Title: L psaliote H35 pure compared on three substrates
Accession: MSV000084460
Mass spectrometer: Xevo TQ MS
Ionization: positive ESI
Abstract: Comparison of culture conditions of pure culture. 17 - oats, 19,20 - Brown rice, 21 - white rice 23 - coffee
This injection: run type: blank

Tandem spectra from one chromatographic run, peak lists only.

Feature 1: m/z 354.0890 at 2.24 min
  164.8728(118)
  169.0337(76)
  185.0114(124)
  194.0772(232)
  209.0670(88)
  210.8843(90)
  222.1003(999)
  223.0939(89)
  230.1440(192)
  233.8423(166)
  253.1066(105)
  254.8651(542)
  255.8669(144)
  256.0487(81)
  267.0050(149)
  268.9656(77)
  269.0832(85)
  272.8860(175)
  273.8818(109)
  274.8997(87)
  289.0147(96)
  312.0517(108)
  312.1234(80)
  312.3224(97)
  313.0786(77)
  315.2279(129)
  315.2436(112)
  316.2352(137)

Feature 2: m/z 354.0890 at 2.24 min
  115.9657(52)
  127.9948(61)
  162.0782(102)
  162.8816(78)
  165.8802(56)
  168.8688(71)
  181.8723(58)
  194.0796(185)
  217.0003(54)
  220.9583(52)
  222.0999(999)
  223.0960(129)
  230.1328(48)
  230.9017(56)
  242.8280(61)
  252.8832(87)
  254.8640(220)
  255.8660(75)
  270.0548(63)
  273.8186(66)
  274.8732(56)
  291.0412(59)
  293.9570(47)
  313.0431(49)
  314.1264(101)
  315.0896(48)
  315.2479(48)
  315.9869(49)

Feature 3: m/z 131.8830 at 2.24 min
  61.0089(999)
  79.0517(541)
  83.9299(470)
  94.9883(376)
  115.9649(364)
  116.0625(242)
  117.0543(505)
  124.1347(153)

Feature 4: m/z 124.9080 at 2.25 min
  79.0429(375)
  80.0456(999)
  83.0471(349)
  85.0528(377)

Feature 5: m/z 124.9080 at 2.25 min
  83.0431(123)
  85.0462(999)
  107.0912(323)
  122.1615(166)

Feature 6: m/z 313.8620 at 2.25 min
  127.8643(284)
  135.1143(256)
  141.9911(305)
  155.1108(271)
  156.8929(376)
  161.8375(240)
  171.8947(284)
  172.8614(813)
  185.0112(453)
  189.0211(222)
  213.8605(325)
  217.8538(598)
  228.9362(225)
  230.8649(344)
  230.8889(413)
  233.9863(259)
  249.8838(231)
  253.2337(395)
  256.1856(250)
  270.0431(268)
  272.9952(231)
  273.0158(614)
  273.8576(216)
  274.1696(333)
  275.0107(296)
  275.0706(999)
  285.0822(222)
  296.0885(290)

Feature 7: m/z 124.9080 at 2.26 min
  85.0472(491)
  85.0575(709)
  94.9880(454)
  96.9533(999)
  97.0379(740)

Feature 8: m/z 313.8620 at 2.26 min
  137.9603(269)
  138.9709(349)
  154.9612(269)
  155.0728(388)
  169.8721(463)
  183.0075(273)
  186.8994(455)
  212.9477(440)
  213.8305(349)
  213.8627(471)
  227.0068(333)
  227.0290(804)
  229.9008(507)
  229.9404(422)
  230.8651(484)
  234.8698(278)
  234.9703(281)
  235.0357(332)
  235.8401(293)
  237.9654(610)
  244.1952(309)
  273.0076(548)
  274.0262(317)
  275.0612(289)
  275.0753(999)
  275.2559(285)
  276.0540(442)
  299.1433(412)

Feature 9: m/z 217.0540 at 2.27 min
  92.8990(110)
  96.9593(125)
  104.9333(110)
  120.9567(181)
  129.0157(79)
  133.9271(477)
  134.9921(89)
  135.0211(86)
  135.9221(102)
  135.9904(163)
  137.9852(218)
  141.0108(489)
  142.0646(88)
  142.9018(88)
  150.9965(90)
  155.0923(69)
  159.0231(253)
  165.0643(70)
  176.0077(90)
  176.0726(78)
  177.1255(69)
  178.0095(143)
  179.0168(74)
  179.0622(115)
  189.1619(123)
  201.0447(999)
  205.1263(219)

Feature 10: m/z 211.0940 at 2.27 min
  89.9091(50)
  90.9039(345)
  92.9664(55)
  96.9623(212)
  96.9730(56)
  111.9791(41)
  113.0695(60)
  113.9622(64)
  128.9493(186)
  128.9583(75)
  130.9326(60)
  130.9987(62)
  131.9305(999)
  132.0378(43)
  132.9262(48)
  139.9896(40)
  142.0655(47)
  152.9978(55)
  153.0517(83)
  155.9699(48)
  164.0594(56)
  168.0812(42)
  169.0836(44)
  178.0521(40)
  185.0690(41)
  197.0442(42)
  205.9336(48)

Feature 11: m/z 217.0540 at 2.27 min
  92.9025(142)
  96.9619(687)
  133.9284(703)
  134.0634(145)
  137.9300(106)
  137.9825(125)
  141.0093(999)
  142.0158(96)
  142.0760(217)
  154.0556(101)
  157.0334(110)
  159.0222(263)
  160.0113(108)
  160.0639(310)
  174.0622(108)
  175.0713(102)
  175.1311(171)
  176.0174(93)
  177.0055(101)
  177.1058(124)
  177.1520(203)
  178.0920(114)
  198.1139(111)
  199.9452(111)
  201.0467(686)
  201.0611(117)
  202.0589(113)
  205.1225(369)

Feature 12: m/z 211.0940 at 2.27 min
  55.9328(42)
  82.9369(48)
  89.9067(69)
  90.9038(268)
  92.9706(68)
  96.9594(306)
  111.9859(73)
  113.9609(42)
  114.1003(67)
  128.9499(154)
  131.9296(999)
  138.1357(45)
  150.9786(46)
  156.9690(47)
  166.1192(52)
  168.0771(40)
  169.0460(47)
  171.0208(46)
  180.0789(56)
  192.1089(56)
  195.0603(84)
